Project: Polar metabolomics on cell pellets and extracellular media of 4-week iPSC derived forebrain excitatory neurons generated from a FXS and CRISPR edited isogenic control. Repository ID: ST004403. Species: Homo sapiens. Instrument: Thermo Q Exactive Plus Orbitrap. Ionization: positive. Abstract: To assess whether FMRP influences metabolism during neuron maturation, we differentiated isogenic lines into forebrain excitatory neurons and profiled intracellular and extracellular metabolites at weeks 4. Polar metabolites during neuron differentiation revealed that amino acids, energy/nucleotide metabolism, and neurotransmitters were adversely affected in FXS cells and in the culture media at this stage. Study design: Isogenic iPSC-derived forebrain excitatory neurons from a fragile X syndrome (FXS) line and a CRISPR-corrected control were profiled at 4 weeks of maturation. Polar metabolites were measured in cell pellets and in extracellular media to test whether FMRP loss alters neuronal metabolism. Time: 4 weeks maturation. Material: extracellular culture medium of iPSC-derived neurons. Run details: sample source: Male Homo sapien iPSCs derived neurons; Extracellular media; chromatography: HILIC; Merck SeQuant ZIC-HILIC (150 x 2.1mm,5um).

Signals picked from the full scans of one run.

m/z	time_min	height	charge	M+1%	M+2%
164.930	15.98	3.1e5	-	-	-
226.937	15.98	2.5e5	1	16	-
218.949	15.98	8.6e4	-	-	-
160.965	15.98	5.2e4	-	-	-
149.096	15.98	3.9e4	-	-	-
121.973	15.98	2.8e4	-	-	-
296.926	16.01	1.4e5	-	-	-
164.921	16.01	5.4e4	-	-	-
227.201	16.01	3.6e4	-	-	-
134.073	16.01	3.4e4	-	-	-
225.185	16.01	3.3e4	-	-	-
296.051	16.03	3.8e4	-	-	-
422.865	16.03	3.7e4	-	-	-
176.092	16.03	3.2e4	-	-	-
186.912	16.06	1.5e5	-	-	-
228.934	16.06	4.6e4	-	-	-
400.857	16.06	4.6e4	-	-	-
167.093	16.06	4.2e4	-	-	-
202.934	16.06	3.6e4	-	-	-
294.906	16.06	3.3e4	-	-	-
183.102	16.08	4.3e4	-	-	-
185.165	16.11	4.9e4	-	-	-
300.897	16.11	3.7e4	-	-	-
84.064	16.11	3.3e4	-	-	-
175.098	16.11	3.2e4	-	-	-
340.268	16.13	5.2e4	-	-	-
242.879	16.13	4.0e4	-	-	-
120.102	16.13	3.6e4	-	-	-
212.106	16.13	3.6e4	-	-	-
187.144	16.13	3.5e4	-	-	-
227.164	16.13	2.9e4	-	-	-
74.095	16.15	6.5e4	-	-	-
133.076	16.15	4.7e4	-	-	-
162.113	16.15	3.5e4	-	-	-
230.175	16.15	3.0e4	-	-	-
202.144	16.18	4.3e4	-	-	-
322.879	16.18	4.1e4	-	-	-
212.085	16.20	3.6e4	-	-	-
135.117	16.23	4.5e4	-	-	-
144.928	16.25	5.7e5	-	-	-
146.092	16.25	5.5e4	-	-	-
216.123	16.25	4.6e4	-	-	-
141.091	16.25	3.8e4	-	-	-
297.242	16.25	3.8e4	-	-	-
429.279	16.25	3.5e4	-	-	-
250.892	16.28	1.3e5	-	-	-
72.083	16.28	4.5e4	-	-	-
286.310	16.28	3.2e4	-	-	-
74.099	16.30	1.7e5	-	-	-
224.881	16.30	4.3e4	-	-	-
202.918	16.30	3.7e4	-	-	-
173.092	16.30	3.4e4	-	-	-
362.898	16.32	6.0e4	-	-	-
356.856	16.32	5.8e4	-	-	-
184.889	16.32	5.7e4	-	-	-
292.908	16.35	2.1e5	-	-	-
226.904	16.35	1.5e5	-	-	-
290.884	16.35	1.5e5	-	-	-
204.923	16.35	7.6e4	-	-	-
374.857	16.35	4.7e4	-	-	-
242.914	16.35	4.4e4	-	-	-
266.929	16.35	4.3e4	-	-	-
414.849	16.35	3.9e4	-	-	-
185.117	16.35	3.4e4	-	-	-
112.062	16.35	3.4e4	-	-	-
240.931	16.35	2.7e4	-	-	-
396.848	16.37	6.0e4	-	-	-
